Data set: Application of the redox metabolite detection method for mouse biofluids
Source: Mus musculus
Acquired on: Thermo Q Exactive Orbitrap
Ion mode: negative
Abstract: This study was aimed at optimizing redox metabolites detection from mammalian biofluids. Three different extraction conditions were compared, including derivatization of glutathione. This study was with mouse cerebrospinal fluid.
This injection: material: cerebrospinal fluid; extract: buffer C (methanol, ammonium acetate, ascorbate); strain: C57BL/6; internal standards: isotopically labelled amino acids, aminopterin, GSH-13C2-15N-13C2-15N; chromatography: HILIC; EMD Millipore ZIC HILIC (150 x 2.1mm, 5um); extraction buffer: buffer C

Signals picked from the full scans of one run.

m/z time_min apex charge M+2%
295.207 2.19 1.7e4 - -
125.024 2.22 2.1e4 - -
253.145 2.22 1.9e4 - -
157.051 2.24 2.3e4 - -
277.217 2.24 2.2e4 - -
114.020 2.24 1.7e4 - -
197.155 2.27 2.0e4 - -
74.025 2.27 1.7e4 - -
96.977 2.29 1.2e5 - -
226.181 2.29 4.0e4 - -
89.043 2.29 3.0e4 - -
207.058 2.29 2.8e4 - -
166.066 2.29 2.3e4 - -
166.051 2.29 1.9e4 - -
108.046 2.29 1.8e4 - -
307.176 2.31 3.6e4 - -
394.966 2.32 4.7e4 - -
170.119 2.32 4.1e4 - -
139.077 2.32 1.8e4 - -
228.160 2.34 9.7e4 1 -
212.166 2.34 3.0e4 - -
225.008 2.34 2.1e4 - -
339.327 2.34 1.9e4 - -
169.087 2.37 4.5e4 - -
166.023 2.37 2.4e4 - -
77.970 2.37 2.0e4 - -
221.155 2.37 1.7e4 - -
207.012 2.39 8.1e4 - -
179.035 2.39 2.1e4 - -
212.002 2.39 2.0e4 - -
168.013 2.39 1.9e4 - -
86.025 2.39 1.8e4 - -
362.993 2.39 1.7e4 - -
163.077 2.42 5.6e4 - -
134.047 2.42 3.5e4 - -
232.925 2.42 2.3e4 - -
157.051 2.42 2.1e4 - -
319.899 2.42 2.0e4 - -
360.239 2.42 1.9e4 - -
113.097 2.42 1.6e4 - -
309.101 2.44 2.0e4 - -
146.966 2.44 7.7e4 - -
298.943 2.44 7.1e4 - -
239.140 2.44 6.0e4 - -
249.134 2.44 5.5e4 - -
220.147 2.44 4.3e4 - -
198.150 2.44 4.2e4 - -
149.061 2.44 3.2e4 - -
244.985 2.44 3.1e4 - -
116.935 2.44 3.1e4 - -
194.940 2.44 2.7e4 - -
190.145 2.44 2.2e4 - -
341.114 2.44 2.2e4 - -
122.036 2.44 2.0e4 - -
221.118 2.44 1.9e4 - -
293.143 2.44 1.9e4 - -
88.988 2.44 1.8e4 - -
236.979 2.44 1.7e4 - -
275.169 2.44 1.7e4 - -
135.057 2.47 1.1e5 - -
180.034 2.47 3.0e4 - -
151.051 2.47 3.0e4 - -
199.007 2.47 3.0e4 - -
159.103 2.47 2.9e4 - -
213.964 2.47 2.4e4 - -
166.015 2.47 2.1e4 - -
251.096 2.47 1.8e4 - -
126.092 2.49 1.8e4 - -
153.056 2.49 1.7e4 - -
238.064 2.52 1.6e4 - -
334.896 2.54 4.3e4 - -
156.943 2.54 2.2e4 - -
170.082 2.54 2.1e4 - -
294.180 2.57 5.0e4 - -
394.965 2.57 3.3e4 - -
242.176 2.57 3.0e4 - -
236.096 2.57 2.8e4 - -
252.073 2.57 2.7e4 - -
180.989 2.57 2.7e4 - -
222.915 2.57 2.6e4 - -
198.004 2.57 2.1e4 - -
251.096 2.57 1.9e4 - -
171.012 2.59 7.8e4 - -
236.048 2.59 6.2e4 - -
134.047 2.59 3.2e4 - -
112.999 2.59 2.2e4 - -
136.017 2.62 4.3e4 - -
93.019 2.62 3.5e4 - -
125.061 2.62 2.6e4 - -
400.869 2.62 2.4e4 - -
223.076 2.62 2.4e4 - -
319.900 2.62 2.0e4 - -
350.870 2.62 1.7e4 - -
139.040 2.64 1.7e4 - -
152.044 2.67 2.5e4 - -
187.061 2.67 2.4e4 - -
297.917 2.67 2.3e4 - -
173.118 2.67 2.1e4 - -
213.015 2.67 1.9e4 - -
292.192 2.67 1.8e4 - -
139.015 2.67 1.7e4 - -
482.349 2.67 1.7e4 - -
96.977 2.69 9.0e4 - -
149.001 2.69 7.7e4 - -
93.019 2.69 4.1e4 - -
134.047 2.69 2.8e4 - -
267.144 2.69 2.2e4 - -
227.129 2.69 1.9e4 - -
221.155 2.69 1.8e4 - -
221.182 2.72 2.8e4 - -
156.943 2.72 2.7e4 - -
165.997 2.72 2.6e4 - -
233.191 2.72 1.7e4 - -
138.056 2.72 1.7e4 - -
253.145 2.74 1.9e4 - -
166.044 2.74 1.7e4 - -
126.056 2.74 1.7e4 - -
131.071 2.77 4.1e4 - -
312.914 2.77 2.5e4 - -
233.103 2.77 1.7e4 - -
181.992 2.80 2.1e4 - -
138.942 2.80 2.0e4 - -
213.150 2.80 1.9e4 - -
97.030 2.80 1.8e4 - -
212.075 2.80 1.8e4 - -
130.096 2.80 1.8e4 - -
93.001 2.82 4.4e4 - -
200.129 2.82 2.2e4 - -
83.014 2.85 1.4e5 - -
134.047 2.85 3.5e4 - -
283.256 2.85 2.3e4 - -
362.993 2.85 2.3e4 - -
236.078 2.85 2.0e4 - -
257.925 2.85 1.9e4 - -
395.390 2.87 1.7e4 - -
282.911 2.90 2.7e4 - -
144.976 2.90 2.5e4 - -
188.986 2.90 2.5e4 - -
298.943 2.90 2.4e4 - -
112.040 2.90 2.2e4 - -
699.482 2.90 1.7e4 - -
153.992 2.90 1.6e4 - -
112.999 2.92 2.5e4 - -
114.020 2.92 2.5e4 - -
77.970 2.92 2.1e4 - -
166.051 2.92 1.8e4 - -
113.036 2.95 2.1e4 - -
144.030 2.95 1.9e4 - -
123.045 2.95 1.7e4 - -
125.024 2.97 5.0e4 - -
283.255 2.97 2.5e4 - -
227.129 2.97 1.6e4 - -
394.966 2.99 3.9e4 - -
197.958 3.00 2.3e4 - -
125.900 3.00 2.2e4 - -
180.989 3.00 2.1e4 - -
166.958 3.00 1.8e4 - -
127.051 3.00 1.7e4 - -
213.015 3.00 1.7e4 - -
105.936 3.02 5.0e4 - -
287.041 3.02 2.4e4 - -
156.943 3.02 2.4e4 - -
273.146 3.02 2.0e4 - -
167.058 3.02 1.9e4 - -
223.077 3.02 1.9e4 - -
251.165 3.02 1.6e4 - -
126.020 3.05 2.2e4 - -
123.009 3.05 2.0e4 - -
96.977 3.10 1.1e5 - -
130.931 3.10 9.9e4 - -
132.929 3.10 4.8e4 - -
220.936 3.10 4.7e4 - -
138.056 3.10 1.7e4 - -
315.291 3.10 1.7e4 - -
113.097 3.10 1.7e4 - -
114.936 3.12 1.0e5 - -
394.965 3.12 9.4e4 - -
125.036 3.12 9.0e4 - -
161.046 3.12 8.8e4 - -
123.902 3.12 7.4e4 - -
205.035 3.12 5.7e4 - -
116.935 3.12 4.6e4 - -
132.868 3.12 3.4e4 - -
232.925 3.12 3.2e4 - -
154.943 3.12 3.1e4 - -
169.087 3.12 3.0e4 - -
244.985 3.12 2.8e4 - -
107.934 3.12 2.8e4 - -
134.865 3.12 2.5e4 - -
141.056 3.12 2.0e4 - -
313.079 3.12 2.0e4 - -
321.174 3.12 1.7e4 - -
139.040 3.12 1.6e4 - -
131.035 3.15 5.0e4 - -
116.960 3.15 4.8e4 - -
194.940 3.15 2.2e4 - -
114.020 3.15 2.0e4 - -
206.047 3.17 2.2e4 - -
125.900 3.20 2.4e4 - -
226.018 3.20 1.7e4 - -
117.056 3.22 1.2e5 - -
186.114 3.22 1.2e5 - -
121.041 3.22 4.4e4 - -
80.012 3.22 2.0e4 - -
394.966 3.25 4.6e4 - -
134.047 3.25 3.5e4 - -
257.030 3.25 3.2e4 - -
310.878 3.25 2.8e4 - -
94.978 3.25 2.0e4 - -
170.082 3.25 1.8e4 - -
166.015 3.25 1.7e4 - -
130.087 3.25 1.7e4 - -
133.066 3.27 2.5e4 - -
156.943 3.27 2.2e4 - -
249.171 3.30 1.7e4 - -
294.904 3.32 5.2e4 - -
169.087 3.32 4.1e4 - -
151.051 3.32 3.0e4 - -
125.097 3.32 2.2e4 - -
233.191 3.32 2.0e4 - -
121.066 3.32 1.8e4 - -
141.019 3.32 1.8e4 - -
213.015 3.35 2.4e4 - -
183.139 3.35 1.9e4 - -
213.150 3.35 1.8e4 - -
251.165 3.35 1.7e4 - -
168.013 3.35 1.7e4 - -
199.098 3.37 3.2e4 - -
394.965 3.37 3.1e4 - -
312.914 3.37 2.5e4 - -
222.915 3.37 2.3e4 - -
153.992 3.37 1.8e4 - -
212.075 3.37 1.7e4 - -
265.164 3.40 2.2e4 - -
350.870 3.40 1.8e4 - -
145.087 3.42 2.0e4 - -
112.999 3.42 1.9e4 - -
139.015 3.42 1.8e4 - -
123.045 3.42 1.8e4 - -
113.036 3.45 4.9e4 - -
139.076 3.45 3.7e4 - -
134.047 3.45 2.9e4 - -
156.943 3.45 2.6e4 - -
94.984 3.45 2.3e4 - -
221.030 3.45 2.1e4 - -
212.002 3.45 2.0e4 - -
267.143 3.45 2.0e4 - -
103.004 3.47 3.6e4 - -
136.033 3.47 1.9e4 - -
167.108 3.47 1.7e4 - -
167.058 3.47 1.7e4 - -
116.035 3.50 2.2e4 - -
321.211 3.50 2.0e4 - -
359.892 3.50 1.8e4 - -
192.103 3.50 1.7e4 - -
197.155 3.50 1.7e4 - -
143.035 3.52 2.6e4 - -
229.035 3.52 2.2e4 - -
166.023 3.52 2.0e4 - -
144.975 3.55 2.4e4 - -
112.040 3.55 2.3e4 - -
191.108 3.55 2.3e4 - -
166.066 3.55 2.2e4 - -
153.092 3.57 2.3e4 - -
465.305 3.57 2.2e4 - -
114.020 3.57 1.8e4 - -
167.038 3.60 2.8e4 - -
129.031 3.60 2.2e4 - -
208.986 3.60 1.9e4 - -
159.066 3.62 3.0e4 - -
238.128 3.62 2.6e4 - -
213.143 3.62 2.2e4 - -
166.958 3.62 1.9e4 - -
134.047 3.65 3.1e4 - -
133.014 3.65 2.3e4 - -
307.264 3.65 1.9e4 - -
180.989 3.65 1.8e4 - -
223.076 3.65 1.7e4 - -
138.942 3.68 2.0e4 - -
170.082 3.68 1.6e4 - -
145.051 3.70 1.1e5 - -
221.182 3.70 3.1e4 - -
341.196 3.70 2.2e4 - -
126.020 3.70 1.6e4 - -
96.977 3.73 1.1e5 - -
185.009 3.73 6.4e4 - -
93.019 3.73 3.7e4 - -
381.232 3.73 1.9e4 - -
236.174 3.73 1.7e4 - -
283.256 3.75 3.1e4 - -
337.206 3.75 2.8e4 - -
127.040 3.75 2.8e4 - -
166.023 3.75 2.1e4 - -
74.991 3.78 8.1e4 - -
80.012 3.78 2.0e4 - -
127.004 3.80 6.0e4 - -
201.113 3.80 2.6e4 - -
245.030 3.83 5.8e4 - -
252.073 3.83 2.9e4 - -
194.940 3.83 2.3e4 - -
257.925 3.83 2.3e4 - -
240.059 3.83 1.7e4 - -
113.097 3.83 1.7e4 - -
103.999 3.85 4.3e4 - -
116.934 3.85 3.2e4 - -
149.061 3.85 2.7e4 - -
94.984 3.85 2.5e4 - -
236.096 3.85 2.4e4 - -
125.024 3.85 2.3e4 - -
165.997 3.85 2.1e4 - -
421.227 3.85 1.9e4 - -
257.981 3.88 7.0e4 1 -
123.045 3.88 2.4e4 - -
180.034 3.88 2.2e4 - -
251.202 3.88 1.9e4 - -
172.098 3.88 1.7e4 - -
166.957 3.90 1.8e4 - -
225.150 3.90 1.7e4 - -
213.143 3.93 2.4e4 - -
128.997 3.93 2.3e4 - -
221.155 3.93 2.1e4 - -
153.992 3.93 1.8e4 - -
277.217 3.93 1.8e4 - -
192.103 3.93 1.7e4 - -
111.020 3.95 1.0e5 - -
232.925 3.98 4.9e4 - -
223.134 3.98 3.1e4 - -
105.056 3.98 2.9e4 - -
145.087 3.98 2.0e4 - -
306.985 3.98 1.8e4 - -
94.038 3.98 1.7e4 - -
213.002 4.00 2.6e4 - -
143.035 4.00 2.3e4 - -
236.979 4.00 1.7e4 - -
103.040 4.03 1.3e5 - -
136.020 4.03 2.8e4 - -
123.009 4.03 2.3e4 - -
157.051 4.03 2.1e4 - -
216.015 4.03 1.9e4 - -
227.129 4.05 2.5e4 - -
151.051 4.05 2.2e4 - -
135.056 4.05 1.8e4 - -
233.191 4.05 1.7e4 - -
280.207 4.05 1.7e4 - -
125.036 4.05 1.7e4 - -
96.977 4.08 1.2e5 - -
75.009 4.08 9.0e4 - -
169.087 4.08 2.9e4 - -
154.999 4.08 2.6e4 - -
211.134 4.08 2.6e4 - -
91.040 4.08 2.6e4 - -
132.868 4.08 2.2e4 - -
212.002 4.08 2.2e4 - -
153.031 4.08 2.2e4 - -
144.030 4.08 2.1e4 - -
257.030 4.08 2.1e4 - -
86.025 4.08 2.0e4 - -
197.155 4.08 1.9e4 - -
77.970 4.10 2.5e4 - -
275.169 4.10 1.9e4 - -
251.201 4.10 1.8e4 - -
221.155 4.10 1.7e4 - -
194.940 4.10 1.7e4 - -
288.071 4.12 2.0e4 - -
103.004 4.13 4.5e4 - -
149.995 4.13 3.5e4 - -
177.041 4.13 2.2e4 - -
242.176 4.13 1.9e4 - -
213.015 4.15 2.3e4 - -
191.108 4.15 2.0e4 - -
123.045 4.15 1.7e4 - -
243.012 4.15 1.6e4 - -
159.103 4.18 2.1e4 - -
178.994 4.18 2.0e4 - -
187.061 4.18 2.0e4 - -
170.082 4.18 1.9e4 - -
268.236 4.20 2.9e4 - -
90.028 4.20 2.5e4 - -
179.071 4.20 1.7e4 - -
166.066 4.20 1.7e4 - -
353.201 4.23 3.9e4 - -
169.087 4.23 3.2e4 - -
515.195 4.23 2.0e4 - -
221.118 4.23 1.7e4 - -
298.047 4.25 3.1e4 - -
232.925 4.25 3.0e4 - -
372.971 4.25 2.7e4 - -
216.015 4.25 2.0e4 - -
244.965 4.25 1.8e4 - -
341.115 4.25 1.7e4 - -
251.165 4.25 1.7e4 - -
379.016 4.28 9.5e4 1 -
110.976 4.28 3.9e4 - -
455.160 4.28 3.6e4 - -
157.012 4.28 3.1e4 - -
136.974 4.28 3.0e4 - -
198.005 4.28 2.5e4 - -
262.153 4.28 2.4e4 - -
422.980 4.28 2.4e4 - -
125.061 4.28 2.3e4 - -
